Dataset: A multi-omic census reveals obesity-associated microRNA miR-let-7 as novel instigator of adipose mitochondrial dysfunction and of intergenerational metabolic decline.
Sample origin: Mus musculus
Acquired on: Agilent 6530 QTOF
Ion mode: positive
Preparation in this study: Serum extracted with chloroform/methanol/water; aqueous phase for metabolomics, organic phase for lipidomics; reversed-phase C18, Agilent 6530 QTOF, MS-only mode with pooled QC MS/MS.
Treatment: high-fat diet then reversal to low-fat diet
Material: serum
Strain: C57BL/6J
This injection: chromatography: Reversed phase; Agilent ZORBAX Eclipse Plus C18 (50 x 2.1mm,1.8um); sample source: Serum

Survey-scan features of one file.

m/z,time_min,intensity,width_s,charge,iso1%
448.254,6.00,4.1e3,2,1,26
223.097,6.01,1.4e3,2,-,-
149.023,6.01,8.6e2,2,-,-
302.305,6.01,4.1e3,2,-,-
583.255,6.01,1.4e3,2,-,-
368.210,6.01,1.1e3,5,-,-
619.169,6.02,1.8e3,3,1,38
365.159,6.02,4.1e3,2,-,-
581.215,6.02,1.2e3,4,1,45
90.508,6.02,1.0e3,5,-,-
133.099,6.02,9.8e2,2,-,-
315.179,6.02,8.4e2,3,-,-
250.177,6.03,2.7e3,5,-,-
258.279,6.03,1.4e3,2,-,-
263.128,6.03,3.5e3,2,-,-
271.159,6.03,1.1e3,4,-,-
228.195,6.04,3.2e3,4,1,16
420.308,6.04,1.4e3,4,-,-
318.297,6.04,1.1e3,3,-,-
272.151,6.05,3.1e3,3,1,23
368.204,6.05,7.5e2,6,-,-
233.119,6.05,1.0e3,2,-,-
625.238,6.06,1.7e3,3,1,40
663.199,6.06,1.5e3,3,1,42
274.144,6.06,1.5e3,2,-,-
620.284,6.06,1.4e3,3,-,-
136.055,6.07,8.0e2,4,-,-
294.233,6.08,1.1e3,2,-,-
664.306,6.08,1.0e3,4,-,-
378.240,6.08,3.8e3,2,1,28
293.136,6.08,8.8e2,6,-,-
100.156,6.08,7.7e2,13,-,-
301.076,6.09,1.1e3,2,-,-
707.220,6.09,9.0e2,4,-,-
279.096,6.09,2.0e3,2,-,-
158.965,6.09,7.3e2,3,-,-
337.162,6.10,9.6e2,5,-,-
669.263,6.10,9.4e2,4,1,36
300.288,6.11,1.5e3,2,-,-
341.363,6.11,8.5e2,5,-,-
270.316,6.11,2.6e3,2,-,-
155.107,6.11,2.5e3,2,-,-
735.271,6.11,1.5e3,4,-,-
524.370,6.12,9.6e2,21,-,-
332.206,6.12,8.8e2,8,-,-
109.100,6.12,7.0e2,3,-,-
182.980,6.12,1.2e3,17,-,-
426.321,6.13,1.7e3,2,-,-
145.986,6.13,7.1e2,4,-,-
195.174,6.13,2.3e3,2,-,-
177.162,6.13,2.1e3,2,-,-
373.272,6.13,1.3e3,2,-,-
374.325,6.14,1.1e3,1,-,-
130.159,6.14,8.8e2,24,-,-
261.144,6.14,1.4e3,2,-,-
158.960,6.14,7.2e2,4,-,-
156.041,6.14,7.1e2,4,-,-
223.988,6.16,9.4e2,12,-,-
342.373,6.17,3.0e3,2,-,-
247.132,6.17,1.8e3,3,-,-
219.137,6.17,1.2e3,3,-,-
288.179,6.17,7.3e2,6,-,-
277.154,6.19,8.9e2,3,-,-
255.160,6.19,3.5e3,2,-,-
272.184,6.19,1.9e3,2,-,-
425.218,6.20,8.1e2,4,-,-
147.074,6.20,7.6e2,7,-,-
293.138,6.21,1.5e3,3,-,-
136.050,6.21,8.6e2,9,-,-
167.108,6.21,7.0e2,2,-,-
357.274,6.21,7.4e2,2,-,-
480.232,6.22,8.3e2,4,-,-
227.127,6.22,3.3e3,13,-,-
276.157,6.22,1.4e3,3,-,-
333.206,6.22,8.0e2,4,-,-
249.108,6.22,7.7e2,5,-,-
276.161,6.23,1.8e3,3,-,-
409.227,6.23,1.3e3,6,-,-
479.226,6.23,2.1e3,8,-,-
229.123,6.23,7.0e2,2,-,-
332.210,6.23,6.9e2,2,-,-
342.373,6.24,4.0e3,3,1,24
241.178,6.25,9.3e2,2,-,-
261.148,6.25,3.4e3,4,-,-
188.071,6.25,2.6e3,3,-,-
288.098,6.25,1.4e3,2,-,-
482.218,6.25,7.7e2,3,-,-
524.373,6.27,8.3e2,13,-,-
480.226,6.27,8.0e2,2,-,-
495.206,6.28,9.8e2,5,1,40
132.099,6.28,7.2e2,7,-,-
263.128,6.28,1.5e3,2,-,-
156.044,6.28,6.7e2,2,-,-
195.174,6.29,1.6e3,2,-,-
330.337,6.29,1.3e3,2,-,-
177.162,6.29,9.1e2,2,-,-
125.985,6.29,8.1e2,9,-,-
376.242,6.29,7.9e2,3,-,-
558.418,6.30,7.2e2,3,-,-
279.158,6.31,2.1e3,3,-,-
332.205,6.32,8.5e2,8,-,-
393.308,6.32,3.8e3,2,1,33
409.275,6.33,1.5e3,2,-,-
147.984,6.33,7.4e2,10,-,-
100.156,6.33,9.2e2,13,-,-
293.135,6.33,7.7e2,2,-,-
333.203,6.33,7.4e2,9,-,-
271.188,6.34,3.9e3,2,1,15
277.146,6.34,1.7e3,3,-,-
249.114,6.34,1.3e3,3,-,-
249.206,6.34,2.4e3,2,1,25
309.135,6.34,2.4e3,3,-,-
304.176,6.34,1.4e3,2,-,-
294.171,6.34,7.6e2,4,-,-
342.372,6.35,2.7e3,3,1,24
345.225,6.37,1.3e3,2,-,-
440.205,6.37,7.1e2,3,-,-
251.130,6.38,2.1e3,1,-,-
402.238,6.38,2.0e3,3,1,38
367.210,6.38,1.7e3,2,-,-
191.070,6.38,1.3e3,2,-,-
264.269,6.38,1.2e3,2,-,-
307.097,6.38,7.6e2,3,-,-
172.093,6.38,7.0e2,5,-,-
263.128,6.38,2.1e3,3,1,25
141.958,6.39,1.2e3,7,-,-
418.279,6.39,9.5e2,5,-,-
136.053,6.39,9.4e2,10,-,-
482.213,6.40,8.9e2,2,-,-
439.208,6.40,2.0e3,5,-,-
269.177,6.40,2.0e3,2,-,-
222.183,6.40,1.4e3,2,-,-
182.981,6.40,7.5e2,3,-,-
245.080,6.41,1.6e3,2,-,-
457.271,6.41,1.3e3,12,-,-
227.198,6.42,1.4e3,4,-,-
137.131,6.42,1.1e3,3,-,-
178.121,6.42,8.5e2,5,-,-
114.066,6.43,1.7e3,6,-,-
452.202,6.43,1.3e3,4,-,-
81.069,6.43,9.4e2,3,-,-
493.242,6.43,9.1e2,7,-,-
275.162,6.43,7.1e2,2,-,-
473.134,6.43,2.5e3,2,1,29
433.332,6.43,8.3e2,7,-,-
482.370,6.44,9.1e2,3,-,-
605.224,6.44,7.1e2,2,-,-
118.086,6.44,1.6e3,53,-,-
205.142,6.44,8.1e2,6,-,-
468.307,6.45,3.0e3,2,-,-
269.175,6.45,1.3e3,3,-,-
243.137,6.45,1.3e3,5,-,-
490.292,6.45,1.1e3,2,-,-
524.375,6.46,7.1e2,9,-,-
217.122,6.46,4.2e3,2,-,-
255.198,6.46,8.2e2,2,-,-
395.250,6.46,7.3e2,8,-,-
136.049,6.47,1.1e3,4,-,-
337.237,6.47,8.1e2,4,-,-
158.964,6.47,7.7e2,7,-,-
352.341,6.47,7.2e2,7,-,-
333.207,6.47,7.2e2,6,-,-
140.068,6.48,1.9e3,18,-,-
184.985,6.48,7.7e2,11,-,-
382.274,6.48,2.5e3,4,-,-
382.271,6.49,2.9e3,4,-,-
421.320,6.49,1.2e3,9,-,-
90.507,6.49,9.0e2,6,-,-
860.606,6.49,7.0e2,5,-,-
457.276,6.49,1.3e3,3,-,-
100.156,6.49,1.1e3,5,-,-
114.067,6.50,1.7e3,56,-,-
335.217,6.50,1.1e3,8,-,-
511.097,6.50,8.3e2,2,-,-
416.371,6.51,7.2e2,2,-,-
494.322,6.51,1.3e3,2,-,-
297.244,6.52,1.1e3,5,-,-
335.208,6.52,7.4e2,2,-,-
332.205,6.52,7.2e2,2,-,-
195.135,6.53,1.3e3,2,-,-
342.372,6.53,1.0e3,20,-,-
512.336,6.54,1.4e3,1,-,-
518.324,6.54,1.1e3,3,-,-
616.455,6.54,7.3e2,5,-,-
360.338,6.55,2.6e3,5,-,-
507.253,6.55,9.8e2,4,-,-
145.984,6.55,1.6e3,19,-,-
267.161,6.55,1.1e3,3,-,-
362.337,6.55,9.2e2,3,-,-
271.155,6.55,7.6e2,4,-,-
521.260,6.55,7.6e2,3,-,-
173.080,6.55,6.9e2,3,-,-
145.116,6.56,8.7e2,4,-,-
508.275,6.56,8.2e2,5,-,-
523.239,6.56,7.6e2,5,-,-
305.175,6.56,2.6e3,3,-,-
283.191,6.56,1.3e3,2,-,-
300.215,6.56,8.9e2,2,-,-
121.170,6.57,1.3e3,9,-,-
122.091,6.57,1.1e3,3,-,-
275.160,6.58,8.2e2,3,-,-
293.172,6.59,1.6e3,4,-,-
852.543,6.60,8.8e2,2,-,-
355.262,6.60,8.3e2,5,-,-
145.114,6.60,6.8e2,6,-,-
516.306,6.60,3.5e3,3,1,32
136.049,6.60,9.9e2,2,-,-
457.161,6.60,6.9e2,3,-,-
328.381,6.60,6.9e2,5,-,-
351.217,6.61,8.2e2,5,-,-
443.303,6.61,7.2e2,7,-,-
261.136,6.61,8.1e2,3,-,-
209.190,6.62,4.0e3,3,1,23
136.052,6.62,7.5e2,2,-,-
135.117,6.63,8.0e2,3,-,-
503.309,6.64,1.0e3,2,-,-
525.302,6.64,8.2e2,1,-,-
806.463,6.64,8.0e2,3,-,-
466.176,6.64,1.1e3,3,-,-
116.106,6.64,8.1e2,5,-,-
352.339,6.65,1.2e3,7,-,-
449.153,6.65,1.1e3,5,-,-
466.186,6.65,1.0e3,4,-,-
100.184,6.65,7.6e2,4,-,-
145.986,6.66,1.5e3,2,-,-
275.169,6.66,1.1e3,3,-,-
335.219,6.66,8.6e2,3,-,-
395.250,6.66,9.7e2,4,-,-
147.985,6.66,7.0e2,5,-,-
219.139,6.66,6.7e2,2,-,-
333.205,6.67,9.4e2,9,-,-
158.965,6.67,8.9e2,18,-,-
285.201,6.67,8.2e2,2,-,-
145.983,6.67,1.6e3,4,-,-
271.155,6.67,7.1e2,5,-,-
544.340,6.68,2.3e3,3,-,-
393.243,6.68,9.9e2,6,-,-
468.419,6.68,1.3e3,3,-,-
319.223,6.68,9.6e2,5,-,-
90.509,6.69,9.0e2,10,-,-
355.254,6.69,7.0e2,3,-,-
566.323,6.69,6.9e2,2,-,-
263.076,6.70,7.7e2,3,-,-
486.426,6.70,7.2e2,3,-,-
590.323,6.70,1.7e3,2,1,36
502.294,6.70,1.6e3,2,1,40
122.093,6.70,1.2e3,7,-,-
191.180,6.71,4.0e3,2,1,15
353.213,6.71,3.4e3,4,-,-
297.242,6.71,1.9e3,4,-,-
135.115,6.71,1.1e3,4,-,-
393.250,6.71,1.1e3,2,-,-
482.324,6.72,9.7e2,3,-,-
455.306,6.72,8.4e2,4,-,-
223.170,6.72,7.3e2,5,-,-
170.097,6.73,1.3e3,2,-,-
443.304,6.73,1.1e3,3,-,-
178.123,6.73,9.0e2,11,-,-
158.152,6.73,7.2e2,3,-,-
337.105,6.73,2.2e3,2,-,-
381.262,6.73,2.0e3,4,-,-
217.106,6.73,1.2e3,12,-,-
395.258,6.74,1.5e3,11,-,-
1034.748,6.74,1.2e3,3,-,-
674.500,6.74,8.9e2,4,-,-
353.232,6.74,7.7e2,4,-,-
151.095,6.74,7.2e2,1,-,-
147.077,6.75,1.1e3,4,-,-
351.213,6.75,9.0e2,6,-,-
331.196,6.75,8.6e2,4,-,-
388.392,6.75,7.4e2,2,-,-
302.233,6.76,3.8e3,5,-,-
1035.753,6.76,7.9e2,4,-,-
332.280,6.76,7.7e2,2,-,-
100.187,6.76,7.6e2,3,-,-
422.329,6.76,7.1e2,8,-,-
864.512,6.76,7.1e2,3,-,-
323.164,6.76,2.0e3,5,-,-
746.440,6.76,1.0e3,3,-,-
399.360,6.76,9.8e2,3,-,-
303.233,6.77,8.5e2,3,-,-
417.299,6.77,7.4e2,5,-,-
285.206,6.77,1.8e3,4,-,-
293.170,6.78,1.4e3,4,-,-
281.246,6.78,8.3e2,10,-,-
558.294,6.78,1.9e3,3,-,-
610.312,6.78,1.7e3,3,-,-
443.309,6.78,8.3e2,2,-,-
364.223,6.78,8.0e2,2,-,-
281.176,6.78,7.5e2,2,-,-
132.102,6.78,7.2e2,2,-,-
363.215,6.79,2.5e3,2,-,-
406.209,6.79,8.6e2,4,-,-
355.266,6.79,7.8e2,8,-,-
382.439,6.80,2.7e3,2,-,-
257.303,6.80,9.2e2,3,-,-
304.295,6.80,7.7e2,2,-,-
145.078,6.80,1.5e3,8,-,-
100.182,6.80,8.7e2,7,-,-
923.013,6.81,3.0e3,6,-,-
485.192,6.81,2.5e3,13,-,-
340.388,6.81,2.2e3,2,-,-
943.991,6.81,2.1e3,73,1,22
386.395,6.81,9.6e2,3,-,-
64.080,6.81,7.8e2,4,-,-
209.156,6.82,2.1e3,2,-,-
217.104,6.82,1.5e3,8,-,-
263.075,6.83,9.5e2,9,-,-
352.340,6.83,1.4e3,19,-,-
860.610,6.84,1.5e3,23,1,32
406.203,6.84,1.0e3,3,-,-
543.232,6.84,7.1e2,6,-,-
226.951,6.84,7.7e2,3,-,-
409.229,6.84,6.9e2,6,-,-
434.335,6.85,1.1e3,5,-,-
274.185,6.85,1.0e3,3,-,-
997.697,6.86,8.2e2,7,-,-
122.093,6.86,1.3e3,10,-,-
182.189,6.86,1.1e3,2,-,-
395.251,6.86,1.0e3,4,-,-
332.208,6.86,7.0e2,1,-,-
443.298,6.87,1.3e3,3,-,-
342.372,6.87,1.0e3,9,-,-
422.324,6.87,7.1e2,4,-,-
226.954,6.88,9.1e2,2,-,-
195.131,6.88,7.0e2,3,-,-
60.045,6.88,2.9e3,28,-,-
124.087,6.88,1.2e3,14,-,-
103.131,6.88,7.2e2,13,-,-
182.192,6.88,6.9e2,7,-,-
481.353,6.89,8.1e2,2,-,-
333.206,6.89,6.9e2,3,-,-
406.208,6.89,9.8e2,5,-,-
200.201,6.90,4.0e3,3,1,17
804.483,6.90,1.1e3,5,-,-
354.286,6.91,2.2e3,2,-,-
340.363,6.91,1.5e3,3,-,-
341.273,6.91,8.3e2,4,-,-
922.541,6.91,8.3e2,4,-,-
238.182,6.91,7.8e2,4,-,-
968.632,6.91,7.1e2,1,-,-
359.234,6.91,6.8e2,4,-,-
158.155,6.91,9.8e2,8,-,-
147.984,6.92,1.2e3,38,-,-
434.338,6.92,9.6e2,4,-,-
288.179,6.92,7.5e2,8,-,-
327.080,6.92,3.0e3,1,-,-
371.253,6.92,8.6e2,2,-,-
100.184,6.92,8.3e2,9,-,-
447.349,6.92,8.2e2,3,-,-
315.189,6.92,8.2e2,3,-,-
417.304,6.93,1.0e3,3,1,45
100.156,6.93,1.5e3,27,-,-
458.277,6.93,1.1e3,4,-,-
371.260,6.93,7.8e2,16,-,-
342.376,6.94,8.7e2,3,-,-
501.163,6.94,1.1e3,6,-,-
353.244,6.94,7.6e2,4,-,-
143.957,6.94,6.8e2,3,-,-
261.133,6.95,8.8e2,17,-,-
304.302,6.95,7.1e2,2,-,-
454.297,6.96,1.8e3,2,-,-
455.304,6.96,1.2e3,11,-,-
145.113,6.96,8.8e2,10,-,-
391.273,6.96,6.9e2,3,-,-
518.324,6.96,3.7e3,4,1,32
454.291,6.96,1.6e3,3,-,-
476.281,6.97,6.8e2,3,-,-
217.105,6.97,1.4e3,22,-,-
319.225,6.97,1.3e3,18,-,-
276.233,6.98,9.5e2,2,-,-
376.240,6.98,6.7e2,3,-,-
452.518,6.98,2.8e3,2,1,37
340.363,6.99,1.2e3,2,-,-
493.148,6.99,2.6e3,1,1,39
366.243,6.99,2.0e3,2,-,-
122.094,6.99,1.3e3,8,-,-
707.460,6.99,8.1e2,2,-,-
326.235,6.99,7.3e2,2,-,-
997.687,6.99,6.9e2,6,-,-
325.226,7.00,2.9e3,2,-,-
555.321,7.00,2.7e3,1,-,-
387.218,7.00,2.1e3,2,-,-
305.136,7.00,9.5e2,2,-,-
59.062,7.00,1.5e3,3,-,-
391.281,7.00,9.3e2,2,-,-
416.299,7.00,7.2e2,3,-,-
80.974,7.00,6.9e2,2,-,-
546.355,7.01,2.1e3,4,-,-
145.078,7.02,1.3e3,2,-,-
64.079,7.02,8.5e2,3,-,-
414.432,7.03,1.0e3,3,-,-
158.964,7.03,1.0e3,9,-,-
568.337,7.03,9.6e2,4,-,-
238.182,7.03,8.0e2,4,-,-
547.358,7.03,6.7e2,5,-,-
288.183,7.03,6.7e2,4,-,-
340.358,7.03,1.6e3,23,-,-
226.952,7.03,1.3e3,10,-,-
178.120,7.03,8.5e2,3,-,-
